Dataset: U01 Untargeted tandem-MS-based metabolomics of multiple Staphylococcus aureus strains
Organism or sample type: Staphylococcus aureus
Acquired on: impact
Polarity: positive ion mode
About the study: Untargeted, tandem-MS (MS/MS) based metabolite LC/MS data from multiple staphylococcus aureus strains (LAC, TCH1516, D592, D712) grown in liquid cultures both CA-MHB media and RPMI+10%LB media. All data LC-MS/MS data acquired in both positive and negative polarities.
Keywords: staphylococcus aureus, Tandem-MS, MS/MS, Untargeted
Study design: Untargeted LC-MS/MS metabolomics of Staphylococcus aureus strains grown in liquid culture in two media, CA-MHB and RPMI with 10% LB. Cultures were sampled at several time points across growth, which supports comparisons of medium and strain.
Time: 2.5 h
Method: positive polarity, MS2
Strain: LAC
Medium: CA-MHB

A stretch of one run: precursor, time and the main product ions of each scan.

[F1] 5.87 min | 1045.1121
183.1475(7) 199.1066(8) 227.1019(23) 229.1548(8) 230.1107(8) 244.1255(7) 245.1124(10) 344.1801(100) 345.1831(19) 455.2632(10) 583.3213(27) 584.3314(7) 926.4941(22) 927.5044(18)

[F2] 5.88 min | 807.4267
183.1468(21) 199.1075(21) 211.1445(19) 227.1026(27) 229.1516(100) 245.1131(21) 263.1371(20) 310.2118(16) 344.1806(47) 360.1892(33) 365.2197(15) 409.2802(18) 473.2736(29) 583.3239(28)

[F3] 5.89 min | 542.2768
136.0738(100) 155.0801(67) 183.1479(77) 213.0851(78) 217.1324(57) 229.1534(51) 233.1378(32) 245.1293(38) 261.1248(37) 284.1585(52) 312.1512(63) 337.2208(45) 365.2173(32) 475.2161(56)

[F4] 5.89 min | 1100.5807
227.0994(4) 337.2227(6) 344.1796(14) 365.2193(9) 583.3221(9) 609.3384(7) 719.3408(6) 839.4273(6) 926.4981(6) 1055.5529(4) 1056.5592(4) 1083.5518(100) 1084.5564(64) 1085.5627(18)

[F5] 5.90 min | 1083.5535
187.1078(4) 337.2215(8) 344.1793(9) 365.2164(11) 475.2206(4) 581.3451(4) 609.3378(9) 676.3664(4) 719.3411(9) 772.3951(3) 839.4313(10) 1055.5654(8) 1056.5599(5) 1083.5533(100)

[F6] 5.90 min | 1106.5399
199.1082(8) 227.1010(14) 245.1149(8) 344.1435(8) 344.1797(60) 345.1794(8) 455.2624(8) 583.3244(24) 584.3329(8) 926.5088(19) 927.4711(10) 927.5178(9) 1085.5544(8) 1106.5376(100)

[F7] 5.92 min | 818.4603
183.1543(30) 199.1042(33) 211.1413(43) 217.1334(22) 227.0999(55) 229.1172(26) 229.1503(49) 245.1210(28) 247.1278(26) 310.2119(24) 342.1843(26) 344.1791(100) 583.3350(30) 710.4224(24)

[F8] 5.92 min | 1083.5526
227.0857(24) 227.1046(26) 337.2122(27) 344.1516(100) 344.1982(95) 365.2269(34) 583.3068(47) 583.3629(36) 638.3143(23) 638.3677(22) 926.4450(38) 926.5475(43) 927.4498(31) 927.5815(26)

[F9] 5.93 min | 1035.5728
197.1270(11) 229.1526(20) 245.1123(100) 246.1132(12) 344.1784(18) 455.2664(14) 583.3217(43) 584.3246(23) 638.3504(34) 827.4247(37) 828.4301(17) 933.5408(10) 1032.6008(24) 1033.6238(18)

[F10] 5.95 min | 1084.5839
227.1040(28) 337.2224(30) 344.1797(100) 345.1831(21) 365.2166(39) 583.3212(43) 584.3186(19) 609.3363(29) 638.3517(32) 719.3378(21) 839.4279(20) 926.4952(43) 927.5059(26) 1032.6027(24)

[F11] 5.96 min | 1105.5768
227.1013(24) 229.1544(33) 337.2204(26) 344.1809(65) 365.2159(21) 383.2179(17) 583.3243(24) 926.5043(25) 927.4871(19) 1084.5557(90) 1085.5592(100) 1086.5585(26) 1087.5831(17) 1104.0648(34)

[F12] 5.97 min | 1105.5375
230.1141(2) 245.1164(3) 337.2317(2) 344.1783(3) 367.2202(2) 383.2284(2) 610.3033(2) 926.5092(2) 991.0533(2) 1084.5601(8) 1085.5604(7) 1086.5552(2) 1103.5796(4) 1105.5385(100)

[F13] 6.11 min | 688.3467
116.0679(13) 183.1462(58) 211.1411(44) 212.1445(9) 229.1563(6) 250.0592(13) 268.0688(28) 326.2061(25) 327.2043(5) 335.1475(100) 336.1508(23) 363.1430(55) 364.1448(13) 460.1927(13)

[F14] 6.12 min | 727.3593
183.1461(44) 211.1411(47) 229.1549(11) 266.1292(20) 312.1309(23) 326.2063(16) 374.1574(100) 375.1580(22) 402.1540(49) 403.1578(15) 437.1921(70) 438.1947(15) 499.2086(12) 500.2165(9)

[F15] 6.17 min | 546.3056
85.0848(4) 86.0965(4) 107.0835(14) 119.0831(100) 120.0887(15) 132.0986(5) 135.0775(42) 135.1187(7) 201.1267(7) 359.1447(4) 415.2148(10) 494.0088(5) 500.0636(4) 510.8612(4)

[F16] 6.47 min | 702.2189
223.0620(36) 281.0486(19) 285.0065(27) 299.0610(45) 341.0150(15) 355.0687(100) 356.0704(28) 357.0658(24) 359.0268(35) 360.0313(14) 371.0995(24) 372.1008(12) 429.0865(23) 445.1203(14)

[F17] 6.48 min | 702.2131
223.0635(48) 225.0422(17) 266.9977(12) 281.0487(14) 285.0094(25) 299.0606(39) 341.0189(26) 355.0684(100) 356.0686(26) 357.0632(13) 359.0288(39) 360.0282(12) 371.0994(22) 429.0872(17)

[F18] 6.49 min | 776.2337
149.0411(17) 223.0623(24) 281.0521(18) 285.0091(20) 299.0598(45) 300.0613(13) 341.0175(12) 355.0675(100) 356.0728(37) 357.0692(29) 359.0291(33) 371.1026(32) 429.0897(23) 430.0878(13)

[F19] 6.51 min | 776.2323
223.0619(31) 281.0491(17) 285.0067(15) 299.0608(27) 300.0616(13) 341.0171(21) 355.0684(100) 356.0696(26) 357.0667(15) 359.0269(22) 371.1005(30) 373.0873(11) 429.0896(23) 430.0827(14)

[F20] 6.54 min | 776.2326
223.0629(34) 267.0016(11) 281.0502(18) 285.0069(22) 299.0606(38) 341.0149(29) 355.0687(100) 356.0701(29) 357.0656(19) 359.0280(34) 360.0306(11) 371.1012(33) 372.0992(11) 429.0877(35)

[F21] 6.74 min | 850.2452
223.0594(14) 281.0493(16) 299.0616(22) 341.0164(17) 355.0690(100) 356.0742(27) 357.0645(28) 359.0270(32) 371.0969(15) 372.1056(17) 429.0872(38) 430.0754(10) 445.1075(16) 446.1223(17)

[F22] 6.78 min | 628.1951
223.0627(52) 225.0429(23) 266.9980(15) 281.0501(20) 285.0090(30) 299.0610(42) 300.0626(9) 341.0175(13) 355.0695(100) 356.0688(31) 357.0669(19) 359.0278(21) 371.1005(23) 429.0866(11)

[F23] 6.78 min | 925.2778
223.0608(16) 267.0008(12) 281.0489(11) 285.0101(12) 299.0604(30) 341.0179(17) 355.0688(100) 356.0697(17) 357.0684(26) 359.0284(27) 371.0989(44) 429.0884(38) 430.0918(13) 445.1180(12)

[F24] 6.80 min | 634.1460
223.0633(27) 224.0632(26) 225.0595(44) 268.9958(22) 300.0558(22) 301.0529(46) 355.0656(32) 356.0738(51) 357.0667(100) 358.0760(47) 359.0628(21) 374.1000(28) 432.0811(25) 634.1491(95)

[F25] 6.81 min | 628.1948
223.0619(56) 224.0653(11) 225.0420(29) 266.9979(19) 281.0505(22) 285.0087(36) 299.0605(46) 341.0195(15) 355.0699(100) 356.0687(32) 357.0646(16) 359.0279(22) 371.0981(15) 429.0836(11)

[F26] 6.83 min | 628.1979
223.0619(45) 224.0602(15) 225.0408(33) 267.0002(27) 281.0474(35) 285.0077(26) 299.0611(44) 300.0621(14) 341.0160(14) 355.0704(100) 356.0713(33) 357.0624(23) 359.0281(25) 371.1018(18)

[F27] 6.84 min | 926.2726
223.0611(14) 281.0488(19) 285.0086(14) 299.0609(21) 341.0184(18) 355.0688(100) 356.0731(39) 357.0645(21) 359.0284(14) 371.0995(45) 372.1014(25) 429.0885(33) 430.0840(18) 445.1209(16)

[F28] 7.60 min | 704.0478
201.1199(6) 202.1240(8) 271.1690(6) 295.0135(6) 300.1165(6) 401.8087(5) 450.0052(6) 466.6844(7) 644.0073(100) 645.0239(18)

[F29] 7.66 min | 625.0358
475.9961(3) 477.9870(5) 540.0074(13) 558.0184(3) 622.0294(100) 623.0320(27)

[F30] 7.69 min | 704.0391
84.9607(5) 214.1203(6) 290.9253(5) 319.1283(5) 393.9964(5) 399.8798(5) 416.8865(5) 461.0150(6) 464.9025(5) 486.8368(5) 602.0166(7) 644.0074(100) 645.0093(12) 687.3702(5)

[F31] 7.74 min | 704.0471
225.1275(5) 288.8496(5) 291.9519(6) 332.9299(4) 384.9384(4) 385.1501(4) 393.1339(4) 568.9473(4) 602.0250(4) 644.0090(100) 645.0173(10) 645.1143(4) 661.3329(4) 677.9141(4)

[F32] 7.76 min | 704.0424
122.0735(5) 266.0515(5) 338.9197(5) 359.2826(6) 376.0555(6) 426.8350(4) 486.2778(5) 538.8479(5) 575.1886(4) 590.9618(5) 622.0197(11) 644.0123(100) 645.0125(14)

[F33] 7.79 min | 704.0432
208.9647(4) 334.0418(4) 395.9595(4) 428.2170(4) 457.1340(4) 490.0608(4) 509.0853(4) 522.6563(4) 602.0298(14) 614.8698(4) 644.0150(100) 644.1384(4) 645.0126(15) 645.9880(4)

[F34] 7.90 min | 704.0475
176.0737(7) 283.7604(5) 415.9839(5) 456.9612(5) 501.9993(5) 602.0329(19) 612.9450(5) 644.0132(100) 645.0112(10) 646.0174(6)

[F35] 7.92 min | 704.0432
131.9893(4) 222.9206(4) 242.1386(4) 368.1538(4) 380.8987(4) 417.0015(4) 440.8200(4) 504.8299(4) 518.0387(4) 602.0099(3) 644.0089(100) 645.0114(12) 687.0245(6)

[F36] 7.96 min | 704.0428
86.0888(4) 164.9506(4) 327.2198(4) 505.0401(4) 602.0156(6) 621.9888(5) 622.0306(3) 642.1204(5) 644.0070(100) 645.0179(11) 685.9554(4)

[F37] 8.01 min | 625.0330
393.9699(4) 475.9923(4) 477.9869(5) 540.0049(13) 558.0154(4) 622.0274(100) 623.0300(29)

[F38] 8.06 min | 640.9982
197.1612(38) 316.9443(38) 378.1606(45) 433.1884(47) 455.9851(44) 552.0079(37) 602.0192(100)

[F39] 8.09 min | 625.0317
477.9888(5) 540.0057(13) 558.0181(4) 622.0292(100) 623.0320(28)

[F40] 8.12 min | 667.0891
393.9850(3) 413.9720(4) 539.9963(5) 622.0193(100) 623.0192(12) 623.0527(15)

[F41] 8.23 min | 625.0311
477.9893(5) 540.0059(13) 558.0168(5) 622.0283(100) 623.0320(29)

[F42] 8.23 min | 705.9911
186.0378(6) 280.9492(6) 301.0736(7) 380.8432(6) 473.9425(5) 582.0197(5) 583.0078(6) 602.0306(15) 603.0262(7) 622.0261(7) 643.9543(7) 644.0101(100) 645.0040(20) 705.9814(35)

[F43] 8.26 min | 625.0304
393.9693(3) 477.9892(5) 540.0056(12) 558.0165(4) 622.0286(100) 623.0312(29)

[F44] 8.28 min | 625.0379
393.9696(3) 475.9926(3) 477.9910(5) 540.0060(13) 558.0157(4) 622.0289(100) 623.0327(32)

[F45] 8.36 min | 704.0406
140.0641(5) 230.9689(6) 346.8811(6) 366.9629(7) 462.0534(5) 500.8739(5) 579.8878(6) 602.0106(9) 610.8073(6) 644.0078(100) 645.0146(19)

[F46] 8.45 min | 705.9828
460.7647(4) 468.8903(4) 484.8672(4) 580.8310(4) 602.0223(8) 615.9829(4) 622.0200(7) 643.9254(5) 644.0142(100) 645.0085(13) 685.9658(6) 705.9927(12)

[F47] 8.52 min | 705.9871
84.0807(11) 328.9250(5) 420.9399(5) 488.9953(5) 582.0101(6) 602.0234(13) 602.0651(7) 603.0134(5) 621.9941(6) 622.0198(8) 644.0089(100) 645.0111(25) 685.9725(10) 705.9816(20)

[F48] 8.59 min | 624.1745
477.8174(4) 477.8589(3) 477.9851(3) 478.0670(3) 539.8161(9) 539.8610(7) 539.9224(6) 540.0062(6) 540.0974(11) 558.1168(4) 621.8102(82) 621.9060(42) 621.9557(43) 622.1313(100)

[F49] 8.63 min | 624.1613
475.8102(3) 477.8122(3) 478.0694(4) 539.8069(10) 539.8939(6) 539.9332(6) 539.9928(6) 540.0917(13) 557.8126(4) 558.0916(5) 621.8055(99) 621.9451(45) 622.0045(44) 622.1232(100)

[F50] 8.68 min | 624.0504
393.8014(4) 456.0073(4) 476.0177(5) 477.7919(6) 477.9392(4) 478.0055(5) 539.7836(14) 539.8915(9) 539.9780(10) 540.0261(13) 557.7791(4) 558.0388(5) 621.7642(96) 622.0551(100)

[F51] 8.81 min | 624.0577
393.8724(3) 393.9660(4) 455.9872(4) 475.9879(4) 477.8776(6) 477.9482(4) 477.9980(5) 539.8901(12) 540.0148(13) 557.8806(4) 558.0192(6) 621.8782(90) 622.0425(100)

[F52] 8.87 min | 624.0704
393.9175(3) 477.8661(5) 477.9428(5) 477.9767(5) 539.8688(13) 539.9180(9) 540.0061(14) 557.8839(5) 557.9409(3) 558.0227(5) 621.8667(97) 622.0339(100)

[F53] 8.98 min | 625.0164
393.9702(3) 477.9903(5) 540.0059(13) 541.0096(3) 558.0189(5) 622.0292(100) 623.0331(33)

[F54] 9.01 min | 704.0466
164.9455(5) 381.0594(5) 446.0629(5) 553.7413(4) 602.0282(16) 623.0402(4) 644.0157(100) 645.0146(28) 684.9865(4)
